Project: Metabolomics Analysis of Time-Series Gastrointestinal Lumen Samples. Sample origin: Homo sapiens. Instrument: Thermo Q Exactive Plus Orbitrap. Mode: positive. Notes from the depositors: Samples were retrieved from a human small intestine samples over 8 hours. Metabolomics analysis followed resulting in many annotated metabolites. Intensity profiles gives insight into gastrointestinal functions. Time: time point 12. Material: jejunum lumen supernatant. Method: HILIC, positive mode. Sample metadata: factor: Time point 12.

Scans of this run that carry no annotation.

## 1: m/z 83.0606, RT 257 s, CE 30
56.050|2
83.061|100

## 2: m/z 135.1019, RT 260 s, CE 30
73.065|100
100.049|79

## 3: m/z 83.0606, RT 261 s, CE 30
56.050|2
83.061|100

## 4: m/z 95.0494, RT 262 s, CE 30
67.055|60
95.049|100

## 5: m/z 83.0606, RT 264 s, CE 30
56.050|2
83.061|100

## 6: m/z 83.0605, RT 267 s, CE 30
56.050|2
83.061|100

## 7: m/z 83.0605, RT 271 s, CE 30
56.050|2
83.061|100

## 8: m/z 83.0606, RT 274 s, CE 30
56.050|2
83.061|100

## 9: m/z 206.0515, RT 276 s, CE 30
163.034|2
164.041|37
165.025|5
206.051|100

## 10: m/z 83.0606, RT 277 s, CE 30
56.050|2
83.061|100

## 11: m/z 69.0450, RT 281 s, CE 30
69.045|100

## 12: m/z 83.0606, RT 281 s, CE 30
56.050|2
83.061|100

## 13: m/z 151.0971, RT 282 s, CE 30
89.060|100
151.097|25

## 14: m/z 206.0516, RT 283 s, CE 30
163.033|2
164.041|37
165.025|5
206.051|100

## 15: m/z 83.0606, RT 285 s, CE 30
56.050|2
83.061|100

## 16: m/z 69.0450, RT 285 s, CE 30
69.045|100

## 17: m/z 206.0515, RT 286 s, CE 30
163.033|2
164.041|36
165.025|5
206.051|100

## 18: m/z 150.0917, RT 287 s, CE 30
91.070|1
150.092|100

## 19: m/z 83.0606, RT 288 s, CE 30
56.050|2
83.061|100

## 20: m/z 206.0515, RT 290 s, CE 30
163.033|1
164.041|35
165.025|5
206.051|100

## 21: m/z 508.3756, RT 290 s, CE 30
59.061|100

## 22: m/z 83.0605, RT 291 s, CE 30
56.050|2
83.061|100

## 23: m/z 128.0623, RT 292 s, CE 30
52.710|1
52.891|1
64.516|1
76.691|1
114.889|1
120.467|1
128.062|100

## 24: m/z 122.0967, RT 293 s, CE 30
79.054|1
122.097|100

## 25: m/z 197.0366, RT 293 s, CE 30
155.086|100
169.101|66

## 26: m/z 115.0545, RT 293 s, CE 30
52.628|2
52.659|2
52.796|2
58.788|2
73.283|2
75.045|2
76.140|2
79.586|2
94.357|2
115.055|100

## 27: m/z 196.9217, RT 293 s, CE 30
155.086|100
169.101|43
182.109|57

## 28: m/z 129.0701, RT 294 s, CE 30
51.453|2
73.320|2
86.744|2
106.315|2
116.676|2
129.071|100

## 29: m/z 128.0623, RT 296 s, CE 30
62.044|1
86.096|1
128.062|100

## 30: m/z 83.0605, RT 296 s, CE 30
56.050|2
83.061|100

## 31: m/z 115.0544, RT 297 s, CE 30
67.257|3
72.081|4
98.174|3
101.326|3
115.054|100

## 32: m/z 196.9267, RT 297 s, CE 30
155.086|100
169.102|81

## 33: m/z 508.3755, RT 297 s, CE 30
59.061|100

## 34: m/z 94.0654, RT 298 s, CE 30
67.055|1
94.065|100

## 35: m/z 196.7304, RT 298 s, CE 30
81.070|72
84.045|100
95.086|94

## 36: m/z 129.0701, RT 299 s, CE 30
50.171|3
109.130|2
111.802|3
113.816|2
129.071|100

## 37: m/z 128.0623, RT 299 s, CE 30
60.098|1
78.335|1
111.173|1
128.062|100

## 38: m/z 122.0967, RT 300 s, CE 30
79.055|1
122.097|100

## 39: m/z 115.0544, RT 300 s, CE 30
57.289|2
110.089|3
115.055|100

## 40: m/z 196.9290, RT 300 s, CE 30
155.087|100
169.102|54
182.109|73

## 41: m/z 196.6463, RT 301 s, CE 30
81.070|76
84.044|100
95.086|63

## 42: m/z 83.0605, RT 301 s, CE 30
56.050|2
83.061|100

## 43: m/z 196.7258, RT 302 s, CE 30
81.070|72
84.045|100
95.086|95

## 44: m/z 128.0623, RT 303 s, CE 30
50.987|4
128.062|100

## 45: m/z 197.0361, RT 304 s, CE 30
84.045|85
95.086|100

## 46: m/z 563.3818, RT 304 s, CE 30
114.066|100

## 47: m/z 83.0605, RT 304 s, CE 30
56.050|2
83.061|100

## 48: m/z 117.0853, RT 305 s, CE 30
75.064|1
89.090|10
107.101|2
117.085|100

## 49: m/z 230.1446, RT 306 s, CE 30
114.066|97
117.085|100
230.141|5

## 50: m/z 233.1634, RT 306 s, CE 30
117.085|100

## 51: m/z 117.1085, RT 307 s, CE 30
75.063|16
89.090|100
107.101|17
117.106|11
